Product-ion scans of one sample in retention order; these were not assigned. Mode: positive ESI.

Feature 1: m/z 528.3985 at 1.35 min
mz,intensity
200.146,100
228.143,96
100.083,73
156.115,36
86.065,24
229.146,15
201.149,13
101.086,5
157.119,4
301.235,4

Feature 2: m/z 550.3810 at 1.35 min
mz,intensity
550.381,100
250.127,50
268.138,41
168.078,37
395.245,29
141.028,19
155.045,18
196.076,12
156.116,10
450.325,9

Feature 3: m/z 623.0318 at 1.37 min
mz,intensity
623.031,100
540.005,92
477.985,36
558.015,29
393.964,21
475.989,20
455.983,18
413.971,13
415.966,12
331.944,11

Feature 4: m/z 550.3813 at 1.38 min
mz,intensity
550.381,100
250.127,52
268.138,39
168.078,28
395.245,26
141.028,18
155.045,16
196.076,9
156.116,9
251.130,8

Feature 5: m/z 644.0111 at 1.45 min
mz,intensity
422.112,100
611.128,65
644.005,26
612.128,15
229.093,13
602.017,13
423.115,12
211.981,10
400.054,10
180.030,9

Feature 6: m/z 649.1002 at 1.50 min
mz,intensity
422.111,100
611.126,72
424.110,36
613.125,35
612.127,23
647.102,20
423.113,16
649.099,14
211.981,10
425.111,8

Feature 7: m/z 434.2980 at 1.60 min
mz,intensity
384.258,100
402.269,82
416.286,66
386.256,37
120.075,35
398.275,34
404.268,28
385.264,24
348.282,18
418.287,17

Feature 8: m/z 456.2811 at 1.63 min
mz,intensity
456.280,100
420.304,33
421.306,14
418.281,5
247.067,4

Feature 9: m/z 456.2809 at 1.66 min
mz,intensity
456.279,100
420.302,32
421.303,12
418.282,10

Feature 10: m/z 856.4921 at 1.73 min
mz,intensity
357.172,100
405.141,41
452.345,33
484.278,22
358.176,21
532.243,11
272.112,10
406.147,10
453.346,9
485.276,5

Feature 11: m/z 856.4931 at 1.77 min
mz,intensity
357.172,100
405.142,38
358.176,28
484.276,21
452.343,18
325.239,11
406.146,11
272.113,8
485.280,8
213.141,6

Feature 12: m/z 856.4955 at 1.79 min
mz,intensity
357.170,100
405.141,46
452.346,42
358.178,36
406.145,20
484.275,19
453.343,13
272.112,10
485.276,10
116.044,10

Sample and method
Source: Moorena bouillonii
MS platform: impact HD
Latitude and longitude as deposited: 16.85 N, 112.35 E
Setting: Paracel Islands
Extract: dichloromethane-methanol (2:1)
Material: cyanobacterial biomass
Shrimp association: shrimp
Dataset: Moorena bouillonii extracts
